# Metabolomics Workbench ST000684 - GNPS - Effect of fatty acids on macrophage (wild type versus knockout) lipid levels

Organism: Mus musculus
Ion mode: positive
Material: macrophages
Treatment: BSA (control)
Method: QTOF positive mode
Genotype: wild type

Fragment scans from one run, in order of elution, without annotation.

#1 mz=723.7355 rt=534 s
mass/charge & Relative intensity [%] \\
723.734 & 100 \\
706.502 & 9 \\
663.451 & 9 \\
650.642 & 13 \\
635.657 & 3 \\
632.630 & 38 \\
625.518 & 4 \\
264.267 & 6 \\
88.113 & 8 \\
74.098 & 7 \\

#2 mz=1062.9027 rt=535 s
mass/charge & Relative intensity [%] \\
672.625 & 100 \\
413.263 & 13 \\

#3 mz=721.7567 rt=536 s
mass/charge & Relative intensity [%] \\
721.752 & 100 \\
704.520 & 2 \\
686.621 & 5 \\
634.650 & 14 \\
606.574 & 2 \\
606.544 & 5 \\
397.276 & 2 \\
339.287 & 1 \\
268.302 & 1 \\
88.113 & 32 \\

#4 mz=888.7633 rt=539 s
mass/charge & Relative intensity [%] \\
888.755 & 81 \\
853.729 & 100 \\
835.718 & 2 \\
599.502 & 10 \\
597.490 & 4 \\
575.501 & 10 \\
573.489 & 4 \\
571.470 & 11 \\
261.221 & 4 \\

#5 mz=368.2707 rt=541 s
mass/charge & Relative intensity [%] \\
368.267 & 84 \\
323.310 & 6 \\
281.186 & 3 \\
267.168 & 4 \\
266.989 & 6 \\
199.964 & 9 \\
149.024 & 3 \\
90.116 & 6 \\
89.116 & 47 \\
88.112 & 100 \\

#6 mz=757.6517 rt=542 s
mass/charge & Relative intensity [%] \\
757.645 & 100 \\
698.502 & 3 \\
698.469 & 7 \\
675.636 & 10 \\
656.625 & 5 \\
613.882 & 10 \\
599.502 & 5 \\
367.247 & 6 \\
281.054 & 4 \\
59.062 & 6 \\

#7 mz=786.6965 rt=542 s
mass/charge & Relative intensity [%] \\
786.707 & 100 \\
768.732 & 5 \\
750.644 & 4 \\
601.523 & 14 \\
579.544 & 3 \\
208.011 & 2 \\
207.997 & 2 \\
184.074 & 33 \\
125.004 & 2 \\
88.114 & 9 \\

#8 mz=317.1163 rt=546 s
mass/charge & Relative intensity [%] \\
317.114 & 100 \\
299.193 & 4 \\
282.261 & 6 \\
259.119 & 6 \\
258.254 & 6 \\
256.964 & 30 \\
234.123 & 3 \\
196.957 & 4 \\
89.118 & 4 \\
59.063 & 2 \\

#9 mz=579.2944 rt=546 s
mass/charge & Relative intensity [%] \\
579.293 & 16 \\
301.141 & 100 \\

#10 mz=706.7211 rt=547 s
mass/charge & Relative intensity [%] \\
706.725 & 100 \\
689.674 & 16 \\
689.519 & 12 \\
688.656 & 14 \\
671.619 & 12 \\
629.519 & 10 \\
591.560 & 15 \\
385.341 & 13 \\
184.073 & 39 \\
59.067 & 11 \\

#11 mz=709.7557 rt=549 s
mass/charge & Relative intensity [%] \\
709.747 & 100 \\
692.680 & 11 \\
660.653 & 10 \\
633.651 & 15 \\
604.612 & 9 \\
594.523 & 11 \\
551.502 & 69 \\
411.347 & 10 \\
88.113 & 26 \\
59.064 & 13 \\

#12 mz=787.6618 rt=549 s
mass/charge & Relative intensity [%] \\
787.660 & 100 \\
769.783 & 1 \\
769.633 & 1 \\
686.656 & 1 \\
603.550 & 1 \\
603.518 & 1 \\
602.520 & 2 \\
207.996 & 1 \\
184.073 & 20 \\
88.113 & 1 \\

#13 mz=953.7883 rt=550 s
mass/charge & Relative intensity [%] \\
953.794 & 64 \\
675.664 & 43 \\
658.640 & 6 \\
640.629 & 100 \\
360.352 & 8 \\
279.159 & 37 \\
205.086 & 8 \\
149.024 & 6 \\

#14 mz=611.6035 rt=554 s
mass/charge & Relative intensity [%] \\
611.600 & 68 \\
594.590 & 8 \\
594.533 & 3 \\
593.587 & 100 \\
534.563 & 2 \\
397.362 & 2 \\
369.338 & 42 \\
341.308 & 16 \\
325.296 & 2 \\
313.274 & 25 \\

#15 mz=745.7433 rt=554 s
mass/charge & Relative intensity [%] \\
745.738 & 100 \\
727.706 & 1 \\
680.619 & 2 \\
644.666 & 1 \\
641.651 & 2 \\
640.623 & 2 \\
630.541 & 1 \\
604.542 & 4 \\
88.114 & 34 \\
88.079 & 3 \\

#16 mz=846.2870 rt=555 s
mass/charge & Relative intensity [%] \\
846.289 & 13 \\
829.730 & 11 \\
680.627 & 9 \\
661.615 & 33 \\
590.484 & 22 \\
589.480 & 10 \\
573.480 & 5 \\
517.976 & 46 \\
517.474 & 100 \\
184.074 & 4 \\

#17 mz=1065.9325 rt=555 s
mass/charge & Relative intensity [%] \\
1048.964 & 9 \\
924.819 & 8 \\
675.667 & 16 \\
640.625 & 98 \\
391.283 & 100 \\
360.348 & 4 \\
279.160 & 10 \\
261.151 & 4 \\
167.034 & 5 \\
149.023 & 15 \\

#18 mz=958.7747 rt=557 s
mass/charge & Relative intensity [%] \\
680.621 & 100 \\
663.455 & 3 \\
659.526 & 4 \\
631.493 & 3 \\
301.141 & 25 \\

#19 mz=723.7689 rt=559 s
mass/charge & Relative intensity [%] \\
723.767 & 100 \\
706.655 & 1 \\
688.631 & 11 \\
663.447 & 3 \\
636.658 & 15 \\
625.516 & 2 \\
618.653 & 2 \\
450.404 & 2 \\
313.272 & 2 \\
88.113 & 29 \\

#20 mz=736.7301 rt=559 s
mass/charge & Relative intensity [%] \\
736.729 & 100 \\
719.588 & 7 \\
701.577 & 46 \\
683.559 & 6 \\
678.680 & 4 \\
551.496 & 6 \\
431.280 & 17 \\
184.072 & 3 \\
179.000 & 10 \\
59.063 & 6 \\

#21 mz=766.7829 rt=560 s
mass/charge & Relative intensity [%] \\
749.696 & 15 \\
749.504 & 44 \\
731.710 & 15 \\
717.700 & 15 \\
661.661 & 14 \\
651.533 & 100 \\
626.512 & 15 \\
625.520 & 88 \\
581.546 & 35 \\
88.114 & 21 \\

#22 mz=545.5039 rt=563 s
mass/charge & Relative intensity [%] \\
545.505 & 100 \\
543.771 & 2 \\
509.468 & 5 \\
508.967 & 6 \\
472.904 & 2 \\
472.412 & 1 \\
367.331 & 1 \\
154.116 & 1 \\
123.115 & 6 \\
81.067 & 1 \\

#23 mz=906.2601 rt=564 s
mass/charge & Relative intensity [%] \\
906.262 & 100 \\
889.231 & 2 \\
633.513 & 2 \\
579.533 & 1 \\
429.090 & 18 \\
355.070 & 11 \\
341.021 & 4 \\
295.104 & 2 \\
281.050 & 4 \\
221.083 & 4 \\

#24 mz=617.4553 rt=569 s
mass/charge & Relative intensity [%] \\
617.461 & 100 \\
599.450 & 4 \\
582.553 & 5 \\
582.386 & 20 \\
561.385 & 4 \\
339.144 & 3 \\
311.041 & 4 \\
283.014 & 13 \\
197.082 & 12 \\
151.148 & 3 \\

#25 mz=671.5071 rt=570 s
mass/charge & Relative intensity [%] \\
669.353 & 5 \\
636.602 & 5 \\
573.481 & 100 \\
551.501 & 63 \\
532.996 & 17 \\
532.496 & 40 \\
415.217 & 5 \\
393.300 & 11 \\
197.076 & 7 \\
120.968 & 4 \\

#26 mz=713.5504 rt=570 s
mass/charge & Relative intensity [%] \\
713.551 & 100 \\
552.502 & 8 \\
496.445 & 8 \\
495.452 & 5 \\
468.411 & 7 \\
457.201 & 4 \\
440.380 & 10 \\
412.351 & 4 \\
411.359 & 4 \\
197.082 & 16 \\

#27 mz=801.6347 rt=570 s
mass/charge & Relative intensity [%] \\
801.633 & 100 \\
784.703 & 1 \\
769.739 & 1 \\
741.440 & 2 \\
616.537 & 1 \\
609.873 & 1 \\
500.706 & 1 \\
498.682 & 1 \\
497.675 & 3 \\
184.072 & 2 \\

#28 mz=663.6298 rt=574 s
mass/charge & Relative intensity [%] \\
663.623 & 100 \\
646.656 & 2 \\
645.684 & 2 \\
645.654 & 2 \\
607.388 & 17 \\
551.326 & 13 \\
524.991 & 1 \\
495.267 & 15 \\
439.204 & 5 \\
383.141 & 2 \\

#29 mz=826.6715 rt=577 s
mass/charge & Relative intensity [%] \\
826.678 & 100 \\
809.649 & 16 \\
641.578 & 18 \\
627.534 & 9 \\
553.511 & 61 \\
552.509 & 62 \\
551.507 & 17 \\
535.515 & 5 \\
520.504 & 5 \\
197.080 & 16 \\

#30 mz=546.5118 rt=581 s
mass/charge & Relative intensity [%] \\
546.511 & 100 \\
544.774 & 1 \\
529.380 & 3 \\
510.464 & 1 \\
509.963 & 1 \\
403.232 & 1 \\
291.231 & 1 \\
123.117 & 5 \\
81.071 & 1 \\

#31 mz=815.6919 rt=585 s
mass/charge & Relative intensity [%] \\
815.698 & 100 \\
780.556 & 1 \\
748.486 & 1 \\
746.534 & 1 \\
724.699 & 1 \\
630.557 & 7 \\
629.550 & 1 \\
184.073 & 12 \\

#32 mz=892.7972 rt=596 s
mass/charge & Relative intensity [%] \\
892.787 & 100 \\
875.770 & 6 \\
857.715 & 24 \\
827.664 & 20 \\
619.530 & 10 \\
591.502 & 6 \\
579.534 & 6 \\
577.518 & 7 \\
575.375 & 5 \\
323.096 & 4 \\

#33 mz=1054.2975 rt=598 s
mass/charge & Relative intensity [%] \\
1054.301 & 100 \\
1037.290 & 2 \\
503.109 & 5 \\
429.090 & 6 \\
415.036 & 1 \\
355.071 & 11 \\
341.020 & 2 \\
281.053 & 5 \\
221.083 & 3 \\
184.074 & 2 \\

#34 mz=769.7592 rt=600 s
mass/charge & Relative intensity [%] \\
696.673 & 2 \\
628.543 & 3 \\
552.507 & 19 \\
551.506 & 7 \\
524.476 & 100 \\
523.472 & 49 \\
510.459 & 2 \\
496.445 & 73 \\
495.441 & 40 \\

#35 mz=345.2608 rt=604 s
mass/charge & Relative intensity [%] \\
328.204 & 7 \\
328.081 & 53 \\
309.239 & 8 \\
295.231 & 7 \\
285.167 & 100 \\
262.983 & 16 \\
229.106 & 10 \\
181.016 & 13 \\
155.032 & 18 \\
104.993 & 6 \\

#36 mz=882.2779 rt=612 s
mass/charge & Relative intensity [%] \\
882.271 & 100 \\
612.896 & 4 \\
611.883 & 8 \\
610.877 & 10 \\
609.877 & 6 \\
581.839 & 3 \\
580.825 & 9 \\
579.820 & 13 \\
578.815 & 18 \\
577.809 & 17 \\

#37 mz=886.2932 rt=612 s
mass/charge & Relative intensity [%] \\
886.296 & 100 \\
614.891 & 3 \\
613.892 & 27 \\
612.875 & 2 \\
582.843 & 6 \\
581.834 & 53 \\
580.834 & 5 \\

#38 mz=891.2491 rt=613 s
mass/charge & Relative intensity [%] \\
891.251 & 100 \\
888.375 & 1 \\
873.868 & 1 \\
873.818 & 1 \\
856.785 & 1 \\
797.786 & 4 \\

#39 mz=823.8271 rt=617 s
mass/charge & Relative intensity [%] \\
806.732 & 4 \\
578.524 & 41 \\
577.520 & 17 \\
552.507 & 56 \\
551.503 & 32 \\
550.491 & 100 \\
549.488 & 64 \\
524.476 & 38 \\
523.473 & 22 \\

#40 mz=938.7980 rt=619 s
mass/charge & Relative intensity [%] \\
938.793 & 32 \\
921.832 & 5 \\
903.829 & 10 \\
894.724 & 4 \\
878.684 & 31 \\
856.761 & 4 \\
856.730 & 4 \\
853.726 & 100 \\
665.608 & 7 \\
578.519 & 7 \\

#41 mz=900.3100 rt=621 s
mass/charge & Relative intensity [%] \\
900.308 & 100 \\
883.764 & 83 \\
627.525 & 89 \\
626.520 & 92 \\
625.522 & 27 \\
601.513 & 29 \\
579.527 & 46 \\
578.521 & 70 \\
553.508 & 28 \\
552.508 & 48 \\

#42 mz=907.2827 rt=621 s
mass/charge & Relative intensity [%] \\
907.294 & 100 \\
872.887 & 1 \\
856.803 & 2 \\
843.796 & 1 \\
822.544 & 1 \\
618.897 & 1 \\
613.895 & 2 \\
606.846 & 1 \\
605.854 & 1 \\
102.129 & 2 \\

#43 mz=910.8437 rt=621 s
mass/charge & Relative intensity [%] \\
875.810 & 26 \\
828.718 & 74 \\
817.507 & 26 \\
611.879 & 45 \\
610.873 & 71 \\
609.864 & 66 \\
608.858 & 88 \\
607.851 & 100 \\
606.846 & 90 \\
565.517 & 83 \\

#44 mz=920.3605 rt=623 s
mass/charge & Relative intensity [%] \\
920.352 & 100 \\
917.414 & 2 \\
616.905 & 6 \\
615.898 & 50 \\
614.895 & 49 \\
613.892 & 29 \\
612.889 & 2 \\

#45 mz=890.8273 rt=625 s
mass/charge & Relative intensity [%] \\
873.822 & 3 \\
873.771 & 5 \\
855.796 & 100 \\
837.839 & 3 \\
808.793 & 4 \\
752.730 & 55 \\
686.696 & 3 \\
591.516 & 5 \\
123.115 & 3 \\
59.061 & 4 \\

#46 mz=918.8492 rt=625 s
mass/charge & Relative intensity [%] \\
916.419 & 3 \\
615.903 & 18 \\
614.895 & 70 \\
613.891 & 100 \\
612.888 & 18 \\

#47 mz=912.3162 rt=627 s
mass/charge & Relative intensity [%] \\
912.316 & 100 \\
877.827 & 3 \\
639.587 & 4 \\
613.892 & 3 \\
612.888 & 9 \\
611.879 & 14 \\
610.875 & 19 \\
609.869 & 24 \\
608.862 & 26 \\
607.855 & 23 \\

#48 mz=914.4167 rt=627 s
mass/charge & Relative intensity [%] \\
614.900 & 3 \\
613.893 & 21 \\
612.887 & 49 \\
611.881 & 82 \\
610.875 & 100 \\
609.869 & 85 \\
608.862 & 9 \\

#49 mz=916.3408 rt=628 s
mass/charge & Relative intensity [%] \\
916.341 & 100 \\
913.421 & 1 \\
614.897 & 4 \\
613.894 & 33 \\
612.888 & 58 \\
611.881 & 60 \\
610.876 & 10 \\

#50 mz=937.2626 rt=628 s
mass/charge & Relative intensity [%] \\
937.275 & 100 \\
923.316 & 4 \\
879.740 & 1 \\
877.618 & 1 \\
864.786 & 1 \\
860.700 & 1 \\
855.765 & 1 \\
855.739 & 1 \\
633.642 & 1 \\
551.514 & 1 \\

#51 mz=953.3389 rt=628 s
mass/charge & Relative intensity [%] \\
953.342 & 100 \\
906.669 & 3 \\
906.619 & 5 \\
893.628 & 3 \\
876.605 & 4 \\
868.798 & 4 \\
868.745 & 6 \\
846.545 & 13 \\
607.571 & 3 \\
59.063 & 5 \\

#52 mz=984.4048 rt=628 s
mass/charge & Relative intensity [%] \\
984.400 & 100 \\
967.846 & 5 \\
967.798 & 5 \\
924.677 & 7 \\
924.343 & 7 \\
924.302 & 6 \\
921.624 & 7 \\
830.702 & 6 \\
637.577 & 5 \\
88.114 & 12 \\

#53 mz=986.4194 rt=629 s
mass/charge & Relative intensity [%] \\
986.417 & 100 \\
969.901 & 5 \\
969.840 & 2 \\
922.337 & 2 \\
920.289 & 1 \\
920.259 & 2 \\
918.294 & 5 \\
868.740 & 1 \\
89.086 & 1 \\
88.112 & 12 \\

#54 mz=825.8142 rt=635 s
mass/charge & Relative intensity [%] \\
825.806 & 100 \\
823.163 & 1 \\
752.729 & 5 \\
686.680 & 1 \\
580.539 & 2 \\
552.507 & 36 \\
551.504 & 23 \\
524.477 & 2 \\
523.476 & 1 \\

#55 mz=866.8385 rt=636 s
mass/charge & Relative intensity [%] \\
593.570 & 100 \\
592.541 & 18 \\
579.532 & 34 \\
578.519 & 17 \\
577.518 & 76 \\
567.556 & 92 \\
566.525 & 16 \\
565.519 & 7 \\
551.500 & 5 \\
59.063 & 13 \\

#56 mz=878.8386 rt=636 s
mass/charge & Relative intensity [%] \\
607.556 & 10 \\
605.543 & 76 \\
604.539 & 61 \\
603.535 & 17 \\
581.539 & 12 \\
580.537 & 14 \\
579.528 & 100 \\
578.524 & 91 \\
577.517 & 49 \\
576.509 & 20 \\

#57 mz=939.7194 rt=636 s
mass/charge & Relative intensity [%] \\
895.735 & 15 \\
895.685 & 5 \\
881.763 & 100 \\
879.641 & 6 \\
857.796 & 7 \\
857.744 & 33 \\
838.789 & 6 \\
661.530 & 6 \\
617.513 & 9 \\
594.556 & 8 \\

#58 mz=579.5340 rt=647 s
mass/charge & Relative intensity [%] \\
579.536 & 44 \\
301.142 & 100 \\

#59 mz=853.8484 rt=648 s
mass/charge & Relative intensity [%] \\
853.841 & 100 \\
851.113 & 1 \\
780.762 & 5 \\
714.715 & 1 \\
580.539 & 23 \\
579.536 & 12 \\
552.508 & 15 \\
551.505 & 8 \\

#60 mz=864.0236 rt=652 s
mass/charge & Relative intensity [%] \\
847.805 & 3 \\
846.795 & 25 \\
591.563 & 4 \\
590.554 & 100 \\
589.554 & 33 \\
578.523 & 18 \\
577.517 & 11 \\
565.556 & 4 \\
564.541 & 74 \\
563.538 & 35 \\

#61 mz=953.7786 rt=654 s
mass/charge & Relative intensity [%] \\
953.775 & 55 \\
936.867 & 7 \\
872.782 & 2 \\
871.771 & 100 \\
680.624 & 16 \\
679.621 & 6 \\
552.505 & 4 \\
551.500 & 3 \\

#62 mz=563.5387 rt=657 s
mass/charge & Relative intensity [%] \\
563.539 & 100 \\
546.913 & 1 \\
529.913 & 1 \\
529.887 & 4 \\
413.265 & 1 \\
285.167 & 23 \\
229.105 & 1 \\
155.029 & 1 \\
85.103 & 1 \\
71.087 & 1 \\

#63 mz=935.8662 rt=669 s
mass/charge & Relative intensity [%] \\
918.868 & 6 \\
828.665 & 5 \\
662.617 & 100 \\
661.613 & 40 \\
634.586 & 17 \\
633.579 & 6 \\
580.538 & 8 \\
552.506 & 41 \\
551.506 & 26 \\
279.157 & 5 \\

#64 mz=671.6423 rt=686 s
mass/charge & Relative intensity [%] \\
671.645 & 100 \\
635.100 & 4 \\
573.484 & 71 \\
551.504 & 53 \\
433.239 & 2 \\
393.300 & 12 \\
239.237 & 2 \\
123.116 & 2 \\
120.964 & 2 \\

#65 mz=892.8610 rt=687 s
mass/charge & Relative intensity [%] \\
892.869 & 100 \\
875.853 & 8 \\
857.717 & 29 \\
827.661 & 28 \\
621.617 & 8 \\
619.602 & 45 \\
593.584 & 29 \\
591.573 & 18 \\
565.557 & 13 \\
563.535 & 16 \\

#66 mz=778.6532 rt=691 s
mass/charge & Relative intensity [%] \\
778.664 & 61 \\
743.625 & 100 \\
725.603 & 8 \\
715.434 & 16 \\
693.439 & 16 \\
579.529 & 5 \\
473.328 & 25 \\
461.295 & 6 \\
437.208 & 6 \\
221.047 & 18 \\

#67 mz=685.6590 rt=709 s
mass/charge & Relative intensity [%] \\
685.658 & 100 \\
683.476 & 1 \\
649.625 & 1 \\
649.115 & 2 \\
587.493 & 1 \\
565.522 & 1 \\
468.410 & 1 \\
391.283 & 2 \\
279.157 & 1 \\
123.116 & 2 \\

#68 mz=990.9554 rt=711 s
mass/charge & Relative intensity [%] \\
973.915 & 3 \\
955.982 & 3 \\
719.690 & 12 \\
717.674 & 81 \\
691.659 & 100 \\
689.642 & 35 \\
605.548 & 25 \\
579.533 & 5 \\
577.519 & 87 \\

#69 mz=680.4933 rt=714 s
mass/charge & Relative intensity [%] \\
680.488 & 37 \\
663.451 & 100 \\
607.392 & 26 \\
565.524 & 19 \\
551.329 & 18 \\
495.265 & 15 \\
439.202 & 3 \\

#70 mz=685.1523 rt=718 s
mass/charge & Relative intensity [%] \\
685.154 & 100 \\
649.120 & 8 \\
648.618 & 5 \\
587.518 & 3 \\
587.473 & 5 \\
565.538 & 3 \\
468.421 & 5 \\
440.377 & 3 \\
430.098 & 3 \\
123.116 & 4 \\

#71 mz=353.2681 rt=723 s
mass/charge & Relative intensity [%] \\
335.203 & 2 \\
270.179 & 2 \\
270.105 & 2 \\
248.977 & 12 \\
127.086 & 3 \\
116.144 & 2 \\
88.112 & 3 \\
75.100 & 27 \\
74.097 & 100 \\
